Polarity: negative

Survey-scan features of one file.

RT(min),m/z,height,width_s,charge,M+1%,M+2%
0.71,290.934,1.3e2,4,-,-,-
0.71,747.841,7.1e1,4,-,-,-
0.72,272.955,7.4e2,4,-,-,-
0.72,288.934,5.7e2,4,-,-,-
0.72,402.914,4.0e2,4,1,40,37
0.72,174.954,3.7e2,6,-,-,-
0.72,516.894,3.4e2,4,1,54,62
0.72,273.960,2.4e2,4,-,-,-
0.72,532.871,2.3e2,3,1,38,39
0.72,502.916,2.1e2,3,-,-,-
0.72,386.939,2.0e2,3,-,-,-
0.72,501.919,1.8e2,3,-,-,-
0.72,304.913,1.7e2,4,-,-,-
0.72,646.848,1.3e2,3,-,-,-
0.72,631.873,1.2e2,3,-,-,-
0.72,387.938,1.1e2,3,-,-,-
0.72,762.828,8.7e1,3,-,-,-
0.72,746.855,8.6e1,3,-,-,-
0.72,504.906,7.8e1,2,-,-,-
0.72,633.864,7.7e1,4,-,-,-
0.72,776.811,7.7e1,4,-,-,-
0.72,876.816,7.6e1,3,-,-,-
0.72,662.824,7.1e1,3,-,-,-
0.72,875.814,6.0e1,3,-,-,-
0.73,114.986,3.0e2,5,-,-,-
0.73,630.874,1.4e2,3,-,-,-
0.73,760.831,1.1e2,3,-,-,-
0.74,500.914,2.8e2,3,-,-,-
0.74,274.957,2.7e2,4,-,-,-
0.76,158.975,7.6e2,6,-,-,-
0.76,160.977,1.6e2,5,-,-,-
0.76,159.979,1.6e2,5,-,-,-
0.77,242.937,7.1e2,2,-,-,-
0.77,326.900,6.0e2,2,1,18,-
0.77,410.860,4.3e2,2,-,-,-
0.77,412.860,1.9e2,2,-,-,-
0.77,190.928,6.3e1,4,-,-,-
0.77,450.830,6.0e1,3,-,-,-
0.78,632.722,6.6e2,4,-,-,-
0.78,634.723,4.1e2,3,-,-,-
